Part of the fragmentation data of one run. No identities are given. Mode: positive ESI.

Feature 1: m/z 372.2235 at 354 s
70.0658 : 43
83.0499 : 29
84.0815 : 39
98.0604 : 35
98.0970 : 28
121.0650 : 39
124.0759 : 40
126.0551 : 33
140.0706 : 30
143.0859 : 29
145.1010 : 29
148.0760 : 35
150.0553 : 28
163.0759 : 29
187.0755 : 39
190.1226 : 28
229.1337 : 48
236.1161 : 32
248.0923 : 35
248.1290 : 30
294.0967 : 39
303.3440 : 90
308.1113 : 34
312.1402 : 34
326.1067 : 66
326.1407 : 72
327.0245 : 29
336.1809 : 42
340.1339 : 46
344.1132 : 67
344.1503 : 43
354.0984 : 45
354.1404 : 100
354.1690 : 33
354.1873 : 30
354.2281 : 34

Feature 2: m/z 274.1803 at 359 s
84.0814 : 1
186.0915 : 1
200.0706 : 1
200.1070 : 1
214.0855 : 2
214.0976 : 1
214.1221 : 1
218.1167 : 1
228.0997 : 1
228.1113 : 1
228.1370 : 1
230.1172 : 1
230.1538 : 1
232.0954 : 1
242.0797 : 1
246.0747 : 1
246.1109 : 2
256.0972 : 1
256.1307 : 1
256.1691 : 1
274.1802 : 100

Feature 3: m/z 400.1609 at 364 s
70.0659 : 35
84.0454 : 34
84.0816 : 36
124.0760 : 52
138.0549 : 35
147.0812 : 33
150.0912 : 38
159.0808 : 35
164.1438 : 50
166.0865 : 36
178.0868 : 36
181.0861 : 37
200.1071 : 33
204.1027 : 44
211.1437 : 34
222.1132 : 35
244.0971 : 35
258.1128 : 38
265.1193 : 33
303.3438 : 90
304.1179 : 35
312.1246 : 72
322.1287 : 45
326.1595 : 46
336.1443 : 44
340.1193 : 67
350.1235 : 34
354.1028 : 36
354.1389 : 42
356.1593 : 45
358.1661 : 33
368.1321 : 81
372.1510 : 35
382.1060 : 43
382.1426 : 100
382.1815 : 75

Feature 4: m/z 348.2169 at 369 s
200.1069 : 1
214.0863 : 1
228.1006 : 1
230.1176 : 1
232.0970 : 1
234.1492 : 1
242.0810 : 1
242.1160 : 1
246.1122 : 1
256.0945 : 1
258.1136 : 1
260.0924 : 1
260.1274 : 1
270.0760 : 1
270.1114 : 1
274.1050 : 1
274.1426 : 1
284.1291 : 1
288.0843 : 1
288.1219 : 3
288.1596 : 1
302.1005 : 1
302.1375 : 2
302.1758 : 1
303.3429 : 1
304.1548 : 1
316.0806 : 1
316.1170 : 3
316.1553 : 1
320.1135 : 1
320.1484 : 1
330.0961 : 1
330.1310 : 3
330.1709 : 2
330.2056 : 1
348.2170 : 100

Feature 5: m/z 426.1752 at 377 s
98.0605 : 13
105.0703 : 12
110.0604 : 15
128.0710 : 10
160.0765 : 11
193.0861 : 13
222.1125 : 12
248.1276 : 10
260.1291 : 12
270.0774 : 10
288.0874 : 10
288.1230 : 14
302.1388 : 12
303.3430 : 33
316.1188 : 14
334.0920 : 13
334.1287 : 13
334.1669 : 11
348.1082 : 16
348.1448 : 13
352.1772 : 13
362.1234 : 13
366.1166 : 13
376.1024 : 14
376.1380 : 10
380.2063 : 11
390.1209 : 12
390.2268 : 11
391.1382 : 10
394.1118 : 16
394.1507 : 12
408.1284 : 24
408.1664 : 32
408.2018 : 23
408.2376 : 16
426.1714 : 100

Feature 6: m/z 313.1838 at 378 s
169.1014 : 16
181.1014 : 17
183.1172 : 17
195.1172 : 18
197.0962 : 28
207.1172 : 16
209.0963 : 19
211.0757 : 19
211.1119 : 32
213.0913 : 18
223.1120 : 18
225.0911 : 46
225.1276 : 31
227.1071 : 16
239.0702 : 23
239.1068 : 49
239.1431 : 24
241.0860 : 17
241.1223 : 18
253.0856 : 54
253.1221 : 58
257.1171 : 18
267.0650 : 17
267.1016 : 64
267.1379 : 58
269.1170 : 22
271.0959 : 21
271.1324 : 19
281.0793 : 17
281.1156 : 15
285.0748 : 17
285.1111 : 41
285.1475 : 24
295.0957 : 30
295.1326 : 37
313.1792 : 100

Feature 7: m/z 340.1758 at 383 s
88.0400 : 16
95.0862 : 6
140.0708 : 4
161.0961 : 4
166.0865 : 5
175.1120 : 5
202.1226 : 7
203.1069 : 6
206.1178 : 4
216.1019 : 4
220.0967 : 4
220.1337 : 3
230.1170 : 4
234.1122 : 6
234.1487 : 8
248.1284 : 8
252.1237 : 4
262.1075 : 7
262.1432 : 8
266.1393 : 4
266.1755 : 6
276.1222 : 4
276.1598 : 5
280.1192 : 7
280.1547 : 23
290.1023 : 4
294.1331 : 5
294.1702 : 15
303.3393 : 4
308.1129 : 11
308.1480 : 6
308.1856 : 14
322.1298 : 13
322.1637 : 7
322.2000 : 6
340.1746 : 100

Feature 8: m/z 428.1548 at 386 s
108.0812 : 39
116.0709 : 43
136.0392 : 39
136.0761 : 35
157.1009 : 40
171.0806 : 44
173.0959 : 39
175.0755 : 53
177.0913 : 40
182.0810 : 52
187.1128 : 38
190.0856 : 40
201.0924 : 39
205.0867 : 36
226.0872 : 35
233.0808 : 43
239.1049 : 56
246.1123 : 35
248.0914 : 40
250.1077 : 45
253.1227 : 36
258.0768 : 37
301.1071 : 40
303.3304 : 59
303.3473 : 61
310.1476 : 40
354.1902 : 46
378.1190 : 47
382.1293 : 47
382.1670 : 37
384.1446 : 45
393.1563 : 49
396.1557 : 80
400.1491 : 51
410.0978 : 39
410.1747 : 100

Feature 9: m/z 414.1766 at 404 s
82.0656 : 26
83.0497 : 33
84.0451 : 34
91.0549 : 26
95.0497 : 92
105.0707 : 34
109.0652 : 27
139.0757 : 26
145.0655 : 26
150.0915 : 26
159.0804 : 30
164.0706 : 40
173.1325 : 42
175.1120 : 37
204.1745 : 44
224.0704 : 29
234.1124 : 28
241.1218 : 31
249.1264 : 26
257.1166 : 28
276.1237 : 36
303.3453 : 100
307.3730 : 26
318.1331 : 33
323.1293 : 28
332.1484 : 31
354.0977 : 30
354.1384 : 35
368.1543 : 45
378.2266 : 29
379.1372 : 28
382.1490 : 50
386.1272 : 35
396.1511 : 66
396.1977 : 32
396.2904 : 31

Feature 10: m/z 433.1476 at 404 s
161.0962 : 4
197.0966 : 5
213.0914 : 5
223.1115 : 4
227.1071 : 5
229.0863 : 4
231.1016 : 5
237.1278 : 5
239.1072 : 5
241.0856 : 4
243.1020 : 5
251.1073 : 6
253.0861 : 5
257.1173 : 4
267.1020 : 5
271.0963 : 5
281.1171 : 5
299.1283 : 4
303.3364 : 5
309.1129 : 5
313.1058 : 4
327.1237 : 7
341.1016 : 4
341.1386 : 5
355.1188 : 5
369.1345 : 8
373.1383 : 7
373.1667 : 4
387.1071 : 5
387.1465 : 7
401.1372 : 10
401.1702 : 8
415.1062 : 4
415.1438 : 13
415.1824 : 9
433.1524 : 100

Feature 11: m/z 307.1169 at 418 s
157.1012 : 4
159.0805 : 5
163.0752 : 4
173.0963 : 6
187.0753 : 6
187.1117 : 5
191.1066 : 4
201.0909 : 10
205.0858 : 5
215.0704 : 4
215.1069 : 5
219.1015 : 6
229.0858 : 7
233.0806 : 6
233.0950 : 5
233.1172 : 5
243.1013 : 4
247.0961 : 12
247.1102 : 9
247.1327 : 6
247.1460 : 4
251.1057 : 5
261.0754 : 4
261.1117 : 10
261.1272 : 7
261.1482 : 4
265.1209 : 4
275.0878 : 4
275.1052 : 5
275.1396 : 5
279.1016 : 8
279.1378 : 9
289.1064 : 5
289.1209 : 6
289.1430 : 4
307.1159 : 100

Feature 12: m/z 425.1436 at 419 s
121.0651 : 41
137.0596 : 41
163.0748 : 38
185.0964 : 38
187.0759 : 36
201.0911 : 43
219.0786 : 84
227.1062 : 41
251.1067 : 38
277.0859 : 43
277.1229 : 50
281.0812 : 36
281.1168 : 45
285.1132 : 41
291.1022 : 36
291.1369 : 40
293.1545 : 38
303.3461 : 100
305.1189 : 54
305.1541 : 45
307.1329 : 37
319.1335 : 42
333.1126 : 51
335.1654 : 41
337.1435 : 81
347.1290 : 38
351.1232 : 56
351.1586 : 52
365.1010 : 48
365.1382 : 93
365.1729 : 42
379.1548 : 82
393.1320 : 37
393.1687 : 44
407.1503 : 53
407.1843 : 75

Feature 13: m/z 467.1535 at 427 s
81.0342 : 5
93.0708 : 5
109.0652 : 6
111.0441 : 6
133.1005 : 5
148.9947 : 6
149.0598 : 6
155.0705 : 6
187.0752 : 5
189.0907 : 6
191.0701 : 6
197.0959 : 6
211.1118 : 6
219.8588 : 9
219.8713 : 10
233.0816 : 7
255.1008 : 5
265.1222 : 7
267.1014 : 7
273.1117 : 6
279.1379 : 5
295.0964 : 6
295.1327 : 6
303.3380 : 20
371.1122 : 6
371.1495 : 5
372.4548 : 6
389.1738 : 7
407.1503 : 7
407.1815 : 6
417.1663 : 6
435.1778 : 6
449.1547 : 7
449.1927 : 11
449.2277 : 7
467.1530 : 100

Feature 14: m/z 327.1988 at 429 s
181.1009 : 20
195.1170 : 28
197.0960 : 23
211.0758 : 21
211.1118 : 37
221.0954 : 23
223.1121 : 23
225.0913 : 31
225.1275 : 32
227.1069 : 22
235.1113 : 23
237.1271 : 22
239.0702 : 24
239.1069 : 56
239.1431 : 26
249.0906 : 22
253.0855 : 36
253.1223 : 70
253.1593 : 21
263.1063 : 21
267.0648 : 24
267.1014 : 82
267.1380 : 69
281.0802 : 22
281.1173 : 77
281.1537 : 60
283.1324 : 22
285.1112 : 23
295.0948 : 23
299.0891 : 22
299.1268 : 62
299.1630 : 22
309.1116 : 44
309.1477 : 39
309.1873 : 25
327.1954 : 100

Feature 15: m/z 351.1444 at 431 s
185.0958 : 8
187.1119 : 8
203.1069 : 13
213.0914 : 10
217.0864 : 14
217.1226 : 8
227.1066 : 9
231.1016 : 17
245.0809 : 8
245.1172 : 15
259.0960 : 9
259.1330 : 10
263.1067 : 12
263.1270 : 8
273.1120 : 14
277.0862 : 9
277.1071 : 11
277.1209 : 12
287.1276 : 12
291.0847 : 11
291.1015 : 12
291.1220 : 16
291.1386 : 21
303.3311 : 10
305.1017 : 8
305.1172 : 16
305.1380 : 19
305.1552 : 15
319.1310 : 13
323.0908 : 8
323.1264 : 12
323.1629 : 11
333.1116 : 8
333.1330 : 13
333.1491 : 9
351.1426 : 100

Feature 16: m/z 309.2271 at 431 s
175.0754 : 19
189.0915 : 26
193.1014 : 22
203.1068 : 24
205.1343 : 33
206.1179 : 20
209.0965 : 17
211.1118 : 17
217.0864 : 20
221.0969 : 31
221.1314 : 21
231.1022 : 23
235.0762 : 18
235.1095 : 100
235.1497 : 21
239.1072 : 23
249.0764 : 19
249.0919 : 37
249.1123 : 22
249.1267 : 67
253.1219 : 20
263.0699 : 17
263.0920 : 21
263.1076 : 48
263.1283 : 23
263.1440 : 40
265.1233 : 20
267.1010 : 28
267.1376 : 22
277.1201 : 25
281.0803 : 30
281.1169 : 63
281.1535 : 38
291.1026 : 31
291.1232 : 25
291.1390 : 34

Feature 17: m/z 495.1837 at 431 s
55.0206 : 9
83.9269 : 8
95.0862 : 9
103.9293 : 8
121.0648 : 15
125.0603 : 12
167.0706 : 14
171.0434 : 10
175.0753 : 19
175.1117 : 9
189.0549 : 11
197.0960 : 10
203.1078 : 9
211.0327 : 9
227.1065 : 10
229.0856 : 9
231.1015 : 10
241.1226 : 10
265.1236 : 12
281.1179 : 10
297.1132 : 9
303.3266 : 19
303.3481 : 22
321.1127 : 11
321.1323 : 12
411.9377 : 11
417.1637 : 10
428.1608 : 9
435.1431 : 10
435.1757 : 12
453.1889 : 10
463.1724 : 15
476.5168 : 10
477.1817 : 20
483.3921 : 9
495.1865 : 100

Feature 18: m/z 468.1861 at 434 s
66.0422 : 25
73.8828 : 25
109.0652 : 33
129.1655 : 30
148.9125 : 27
156.0657 : 38
156.1022 : 34
179.0615 : 37
203.0710 : 28
214.2415 : 29
222.1128 : 34
234.1374 : 29
303.3380 : 80
328.1227 : 29
346.8839 : 27
418.1175 : 49
418.1846 : 30
422.1458 : 54
432.1662 : 30
436.1241 : 39
436.1589 : 59
436.1923 : 43
450.1712 : 56
450.2082 : 31
463.5284 : 29
468.1866 : 100

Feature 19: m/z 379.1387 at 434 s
159.0804 : 4
173.0963 : 6
185.0957 : 4
187.1116 : 4
199.0753 : 4
199.1117 : 5
201.0908 : 6
203.1066 : 4
211.1116 : 5
213.0910 : 6
217.0858 : 4
227.1064 : 6
229.0856 : 4
231.1013 : 5
233.0797 : 4
241.0859 : 4
243.1014 : 5
245.0805 : 4
255.1012 : 5
259.0962 : 7
259.1327 : 4
273.1117 : 5
291.1376 : 5
301.1043 : 7
305.1525 : 5
319.1161 : 5
319.1314 : 9
319.1684 : 5
333.1323 : 4
333.1489 : 5
347.1247 : 8
347.1625 : 7
351.1229 : 5
351.1593 : 6
361.1236 : 10
379.1374 : 100

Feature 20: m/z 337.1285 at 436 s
159.0807 : 8
173.0963 : 9
175.0755 : 7
185.0963 : 7
189.0912 : 7
203.1072 : 7
213.0910 : 7
215.1066 : 7
217.0865 : 11
231.1020 : 14
235.1117 : 9
241.0856 : 7
245.0809 : 9
249.0910 : 9
249.1120 : 8
249.1274 : 10
259.0964 : 11
263.0912 : 7
263.1064 : 12
263.1418 : 8
273.1118 : 8
277.0868 : 12
277.1066 : 15
277.1221 : 26
291.1016 : 11
291.1221 : 12
291.1383 : 17
303.3391 : 8
305.1181 : 12
305.1498 : 10
309.1128 : 12
309.1483 : 12
319.0970 : 7
319.1169 : 9
319.1331 : 10
337.1266 : 100

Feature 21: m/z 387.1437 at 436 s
197.0960 : 37
199.0756 : 37
211.1118 : 52
213.0907 : 43
223.1118 : 48
227.1063 : 54
237.1273 : 38
239.1072 : 40
241.0859 : 56
241.1223 : 57
243.1014 : 35
251.1063 : 35
255.1013 : 64
255.1384 : 44
257.1169 : 34
269.0801 : 46
269.1164 : 76
269.1535 : 35
283.0958 : 58
283.1321 : 72
297.1107 : 48
297.1480 : 40
311.0892 : 40
311.1264 : 63
315.1225 : 54
315.1590 : 37
325.1070 : 33
325.1420 : 54
329.1022 : 70
329.1384 : 69
343.1159 : 71
343.1519 : 100
357.0927 : 45
357.1361 : 46
371.1096 : 64
371.1494 : 100

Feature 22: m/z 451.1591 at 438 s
111.0444 : 5
159.0805 : 6
161.0958 : 5
165.0542 : 6
165.0912 : 6
191.0698 : 7
199.0755 : 6
209.0963 : 4
213.0916 : 6
215.0698 : 5
227.1066 : 6
241.0864 : 5
241.1227 : 5
243.1011 : 4
255.1393 : 5
257.0802 : 4
267.1018 : 6
269.1168 : 6
271.1320 : 5
283.1318 : 5
285.1116 : 7
295.0981 : 5
299.0923 : 5
303.3322 : 6
309.1120 : 5
323.0911 : 6
345.1321 : 6
373.1278 : 5
377.1716 : 5
391.1856 : 6
401.1228 : 6
419.1431 : 7
433.1157 : 4
433.1530 : 11
433.1945 : 9
451.1586 : 100

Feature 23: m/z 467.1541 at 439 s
54.0273 : 5
86.0607 : 8
95.0499 : 6
114.0918 : 11
131.0859 : 6
133.0651 : 6
149.0965 : 6
195.1164 : 5
205.0851 : 5
249.0740 : 7
251.1065 : 8
255.1381 : 6
267.1382 : 6
269.0803 : 6
283.0970 : 6
303.3453 : 17
332.8343 : 6
333.1112 : 8
353.1379 : 8
389.1217 : 6
407.1829 : 7
412.6898 : 6
421.1976 : 7
431.2203 : 6
435.1366 : 5
435.1772 : 8
449.1932 : 11
467.1529 : 100

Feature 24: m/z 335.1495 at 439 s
159.0806 : 8
173.0962 : 8
185.0961 : 8
187.0755 : 7
187.1117 : 8
189.0907 : 7
197.0960 : 8
201.0909 : 10
213.0912 : 7
215.0702 : 9
215.1069 : 15
217.0861 : 8
219.1018 : 8
229.0859 : 13
229.1224 : 14
231.1017 : 8
233.0809 : 8
243.1014 : 9
243.1380 : 8
247.0967 : 9
257.0804 : 12
257.1169 : 10
261.1121 : 9
271.1330 : 9
275.0902 : 15
275.1064 : 11
275.1277 : 13
275.1421 : 8
289.1064 : 15
289.1229 : 8
289.1433 : 13
303.1376 : 11
307.1341 : 9
317.1017 : 8
317.1388 : 14
335.1479 : 100

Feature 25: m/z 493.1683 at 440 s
95.0496 : 4
109.0653 : 5
111.0446 : 3
119.0862 : 4
121.0653 : 3
133.0651 : 3
145.1014 : 3
159.0804 : 4
167.0706 : 4
179.0712 : 3
180.1022 : 5
189.0910 : 3
191.0703 : 4
201.0908 : 4
213.0912 : 3
237.1275 : 5
267.1024 : 4
271.0955 : 3
277.1245 : 3
281.1172 : 4
283.1328 : 4
303.3439 : 5
313.1058 : 4
343.1545 : 3
419.1826 : 4
433.1623 : 7
443.1417 : 4
447.1715 : 4
447.2065 : 3
449.2310 : 3
461.1538 : 9
461.1901 : 8
465.2234 : 3
475.1249 : 3
475.1653 : 8
493.1707 : 100

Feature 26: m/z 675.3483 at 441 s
75.0364 : 3
75.0390 : 1
156.1022 : 2
176.1071 : 32
177.1151 : 6
206.1178 : 8
234.1125 : 2
303.3434 : 3
601.3483 : 32
675.3491 : 100

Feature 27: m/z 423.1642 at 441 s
109.0652 : 7
149.0598 : 6
159.0807 : 8
163.0760 : 7
173.0962 : 7
175.0761 : 6
187.1117 : 7
213.0909 : 8
215.0704 : 7
223.0603 : 7
225.0907 : 6
227.1068 : 7
229.0864 : 10
239.0701 : 6
241.0868 : 6
255.1018 : 7
267.1014 : 7
271.0965 : 8
289.1228 : 7
301.1073 : 8
303.1041 : 7
303.3434 : 21
317.1174 : 8
327.1230 : 7
331.1333 : 9
345.0955 : 6
363.1592 : 9
377.1772 : 7
387.1433 : 7
391.1013 : 9
391.1517 : 12
395.1514 : 7
405.1157 : 8
405.1533 : 14
405.2031 : 7
423.1628 : 100

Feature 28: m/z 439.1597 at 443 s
135.0803 : 9
139.0756 : 8
149.0596 : 8
149.0960 : 12
151.0757 : 7
175.0756 : 8
177.0909 : 9
203.0707 : 7
205.0862 : 9
221.9960 : 12
223.1124 : 7
241.0862 : 7
241.1219 : 7
253.0857 : 7
259.0956 : 8
269.1167 : 10
285.1117 : 8
291.1385 : 6
293.1171 : 11
303.3355 : 15
305.1185 : 7
317.1536 : 7
319.1324 : 8
347.0922 : 9
347.1287 : 12
351.1224 : 8
365.1377 : 12
379.1564 : 10
379.1895 : 7
393.1349 : 7
393.1685 : 10
407.1504 : 7
407.1832 : 11
421.1675 : 13
421.2422 : 7
439.1577 : 100

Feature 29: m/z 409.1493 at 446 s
159.0809 : 5
161.0964 : 5
167.0707 : 5
179.0703 : 5
187.0753 : 5
201.0913 : 6
213.0913 : 5
215.1072 : 5
219.1017 : 5
225.0910 : 5
229.0863 : 6
229.1223 : 5
241.0864 : 7
247.0964 : 7
261.0903 : 5
261.1125 : 5
267.1017 : 6
271.0957 : 5
285.1119 : 6
289.1223 : 6
303.1024 : 5
303.1218 : 5
303.1386 : 7
303.3466 : 8
321.1119 : 5
331.1176 : 6
349.1073 : 6
349.1450 : 5
363.1224 : 6
363.1445 : 9
377.1374 : 8
377.1695 : 7
381.1699 : 6
391.1913 : 5
391.2602 : 6
409.1483 : 100

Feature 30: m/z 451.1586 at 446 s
119.0858 : 5
121.0650 : 4
123.0809 : 5
173.0959 : 4
179.0703 : 4
189.0912 : 5
191.1064 : 4
217.0861 : 4
225.0909 : 5
227.1066 : 4
229.0868 : 4
239.1068 : 5
241.0861 : 4
241.1224 : 4
253.0861 : 5
257.0801 : 4
269.1170 : 5
271.0963 : 6
273.1122 : 4
285.1116 : 5
295.1331 : 5
303.3345 : 13
313.1047 : 4
317.1011 : 5
345.0978 : 4
391.1522 : 4
391.1887 : 6
405.1185 : 5
405.1659 : 4
419.1427 : 10
419.1822 : 4
433.1131 : 4
433.1550 : 10
433.1959 : 5
433.2694 : 5
451.1582 : 100

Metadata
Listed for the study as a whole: Synechococcus, environmental samples
Mass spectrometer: Orbitrap QExactive HF
Preparation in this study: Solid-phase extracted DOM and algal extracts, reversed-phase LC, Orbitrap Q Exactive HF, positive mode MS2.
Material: marine DOM
Project: DOM Interlab-LCMS 2021 - lab15
Keywords: DOM, Interlab Study
